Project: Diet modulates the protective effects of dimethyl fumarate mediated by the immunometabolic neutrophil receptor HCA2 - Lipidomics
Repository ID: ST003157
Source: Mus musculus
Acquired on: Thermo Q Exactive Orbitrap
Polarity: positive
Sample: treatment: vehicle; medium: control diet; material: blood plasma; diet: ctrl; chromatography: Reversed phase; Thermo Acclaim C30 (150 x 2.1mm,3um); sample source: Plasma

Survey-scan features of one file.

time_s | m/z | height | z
457 | 846.5208 | 9.9e6 | 1
457 | 721.5839 | 4.3e6 | 1
457 | 814.5336 | 4.0e6 | 1
457 | 794.5087 | 3.0e6 | 1
457 | 1559.0814 | 2.7e6 | -
457 | 756.4965 | 2.1e6 | 1
457 | 1467.0864 | 1.5e6 | -
457 | 790.5726 | 1.5e6 | 1
457 | 880.5814 | 1.4e6 | 1
457 | 1249.7361 | 1.2e6 | -
457 | 743.5684 | 1.1e6 | -
457 | 1227.7509 | 1.1e6 | 1
457 | 1003.1914 | 1.0e6 | -
457 | 836.4931 | 9.8e5 | 1
457 | 863.5080 | 9.7e5 | 1
457 | 835.6013 | 7.8e5 | -
457 | 719.4598 | 7.5e5 | -
457 | 982.4946 | 7.1e5 | -
457 | 1156.3060 | 6.9e5 | -
457 | 1570.0821 | 6.6e5 | 1
457 | 1486.0826 | 6.0e5 | -
457 | 1003.6943 | 5.9e5 | -
457 | 649.5167 | 4.9e5 | -
457 | 815.5985 | 4.4e5 | -
460 | 1534.0776 | 5.2e6 | 1
460 | 1512.0971 | 5.1e6 | 1
460 | 788.5198 | 1.8e6 | 1
460 | 1181.3144 | 1.8e6 | 2
460 | 1517.1002 | 1.7e6 | 1
460 | 1445.1033 | 1.1e6 | -
460 | 1216.3113 | 1.1e6 | -
460 | 1549.1033 | 1.1e6 | -
460 | 1602.0715 | 1.0e6 | 1
460 | 1621.0949 | 8.8e5 | -
460 | 779.0347 | 4.8e5 | -
460 | 1606.0789 | 3.4e5 | 1
464 | 1612.1276 | 9.9e6 | 1
464 | 896.5358 | 9.2e6 | 1
464 | 856.5825 | 8.7e6 | 1
464 | 1634.1091 | 8.3e6 | 1
464 | 844.5213 | 3.5e6 | 1
464 | 1206.3222 | 2.6e6 | 2
464 | 1652.0798 | 1.8e6 | 1
464 | 756.6093 | 1.6e6 | -
464 | 1584.5965 | 1.6e6 | -
464 | 964.5202 | 1.4e6 | 1
464 | 804.0419 | 1.3e6 | -
464 | 738.5031 | 1.2e6 | -
464 | 886.5061 | 1.1e6 | -
464 | 913.5247 | 1.0e6 | -
464 | 1193.3118 | 8.2e5 | 2
464 | 1559.5889 | 7.4e5 | -
464 | 793.0522 | 6.1e5 | -
464 | 865.6186 | 5.8e5 | -
464 | 597.4849 | 5.2e5 | -
467 | 1608.0927 | 3.8e6 | 1
467 | 1558.0777 | 2.5e6 | -
467 | 840.5492 | 2.3e6 | -
467 | 734.5747 | 1.8e6 | 1
467 | 554.5121 | 1.6e6 | -
467 | 958.6644 | 9.0e5 | 2
467 | 1677.0792 | 8.7e5 | -
467 | 980.6805 | 7.8e5 | 2
467 | 910.5493 | 6.8e5 | -
467 | 1218.3232 | 6.7e5 | 2
467 | 1594.0830 | 5.7e5 | 1
467 | 1168.3039 | 4.1e5 | -
467 | 786.5964 | 3.9e5 | -
470 | 903.4953 | 4.3e6 | -
470 | 1639.0701 | 3.1e6 | -
470 | 1537.0975 | 3.1e6 | -
470 | 1615.0681 | 2.5e6 | 1
470 | 741.5518 | 2.4e6 | -
470 | 1661.0538 | 2.2e6 | 1
470 | 1742.0427 | 1.7e6 | 1
470 | 1710.0572 | 1.4e6 | -
470 | 764.5568 | 1.3e6 | -
472 | 881.5124 | 1.3e7 | 1
472 | 859.5301 | 1.1e7 | 1
472 | 1740.0336 | 2.7e6 | -
472 | 1718.0550 | 2.5e6 | 1
472 | 718.5370 | 2.4e6 | 1
472 | 1735.0818 | 2.4e6 | 1
472 | 715.5743 | 1.6e6 | 1
472 | 802.5904 | 1.3e6 | -
472 | 1674.5612 | 6.6e5 | 2
472 | 936.6514 | 5.2e5 | 2
475 | 1641.0893 | 8.9e6 | 1
475 | 803.6025 | 8.3e6 | 1
475 | 1663.0686 | 5.3e6 | 1
475 | 1610.1054 | 4.8e6 | 1
475 | 1685.0524 | 2.6e6 | 1
475 | 738.5404 | 2.1e6 | 1
475 | 782.4504 | 1.9e6 | -
475 | 1194.3214 | 1.7e6 | -
475 | 1635.5796 | 1.4e6 | 1
475 | 1208.3323 | 1.3e6 | -
475 | 1626.0790 | 1.0e6 | -
475 | 825.5856 | 9.7e5 | -
475 | 724.6306 | 9.1e5 | -
475 | 1244.7987 | 8.6e5 | 2
475 | 1766.0449 | 7.9e5 | 1
475 | 1694.0606 | 7.5e5 | -
475 | 1698.0589 | 7.0e5 | 1
475 | 1647.5806 | 6.9e5 | 2
475 | 1279.2928 | 6.8e5 | -
475 | 792.0418 | 4.3e5 | -
478 | 902.5731 | 1.2e7 | 1
478 | 1538.1115 | 1.1e7 | 1
478 | 1560.0937 | 6.0e6 | 1
478 | 1195.3282 | 5.2e6 | 2
478 | 1667.1042 | 5.2e6 | 1
478 | 885.5461 | 4.3e6 | 1
478 | 820.5236 | 4.1e6 | 1
478 | 1586.6111 | 3.8e6 | -
478 | 1689.0863 | 3.0e6 | 1
478 | 1550.1112 | 2.9e6 | 1
478 | 586.4360 | 2.9e6 | -
478 | 1182.8238 | 2.6e6 | 2
478 | 1711.0678 | 2.2e6 | 1
478 | 1654.0952 | 2.1e6 | 1
478 | 1207.8322 | 1.9e6 | -
478 | 805.0524 | 1.9e6 | 1
478 | 1629.0859 | 1.7e6 | -
478 | 1573.6034 | 1.6e6 | 2
478 | 1649.5906 | 1.6e6 | 1
478 | 1598.6091 | 1.4e6 | 1
478 | 1599.1174 | 1.3e6 | -
478 | 1585.6072 | 1.2e6 | -
478 | 1229.8273 | 1.2e6 | -
478 | 1625.5927 | 1.2e6 | -
478 | 794.0565 | 1.1e6 | -
478 | 745.4782 | 1.0e6 | -
478 | 1678.0889 | 8.9e5 | -
478 | 761.5890 | 7.1e5 | -
478 | 1220.3344 | 6.2e5 | -
478 | 1258.8101 | 5.5e5 | -
478 | 714.5063 | 5.2e5 | -
481 | 872.5360 | 9.5e6 | 1
481 | 1617.0891 | 4.2e6 | 1
481 | 907.5294 | 3.5e6 | 1
481 | 764.5216 | 2.5e6 | 1
481 | 1640.0731 | 2.4e6 | -
481 | 1572.0928 | 2.0e6 | 1
481 | 810.5998 | 1.5e6 | -
481 | 771.5609 | 1.3e6 | -
481 | 929.5075 | 1.3e6 | -
481 | 915.1392 | 1.0e6 | -
481 | 1624.0831 | 9.6e5 | 2
481 | 1189.3271 | 9.1e5 | -
481 | 842.6174 | 6.8e5 | -
481 | 1686.5629 | 5.6e5 | 1
481 | 914.6362 | 5.3e5 | -
481 | 1593.0898 | 4.6e5 | -
485 | 852.5579 | 1.1e7 | 1
485 | 857.5141 | 4.5e6 | 1
485 | 790.5336 | 3.7e6 | 1
485 | 835.5311 | 3.6e6 | -
485 | 879.4943 | 2.1e6 | -
485 | 814.5692 | 1.5e6 | -
485 | 844.5834 | 1.2e6 | 1
485 | 889.5245 | 1.2e6 | 1
485 | 1671.0724 | 8.4e5 | -
485 | 760.5879 | 7.0e5 | -
485 | 1524.1099 | 6.7e5 | -
485 | 862.5067 | 6.0e5 | -
485 | 761.5658 | 3.5e5 | -
488 | 882.5972 | 2.8e6 | 1
488 | 940.5229 | 1.2e6 | 1
488 | 947.4805 | 7.2e5 | -
488 | 922.5517 | 6.8e5 | 1
488 | 1008.5110 | 5.6e5 | -
488 | 893.1297 | 4.2e5 | -
491 | 839.5520 | 5.8e6 | 1
491 | 816.5495 | 5.7e6 | 1
491 | 878.5733 | 5.0e6 | 1
491 | 883.5300 | 2.7e6 | 1
491 | 822.5261 | 2.3e6 | 1
491 | 1476.8562 | 2.0e6 | 1
491 | 861.5458 | 1.6e6 | -
491 | 905.5122 | 1.4e6 | -
491 | 1648.0501 | 1.2e6 | 1
491 | 1493.8818 | 1.1e6 | -
491 | 1604.0809 | 1.1e6 | 1
491 | 1651.0699 | 7.4e5 | -
491 | 829.6783 | 4.3e5 | -
494 | 816.5886 | 7.8e6 | 1
494 | 740.5586 | 3.6e6 | 1
494 | 714.5418 | 2.3e6 | -
494 | 863.5102 | 6.0e5 | -
494 | 795.5110 | 5.8e5 | -
494 | 1602.0663 | 5.5e5 | -
494 | 1580.0847 | 4.3e5 | -
498 | 740.5221 | 4.9e6 | 1
498 | 649.5164 | 3.0e6 | -
498 | 827.5972 | 1.8e6 | -
501 | 1550.1111 | 1.3e7 | 1
503 | 1623.6194 | 1.2e7 | 2
503 | 2027.4004 | 1.0e7 | 1
503 | 2440.1731 | 1.0e7 | 2
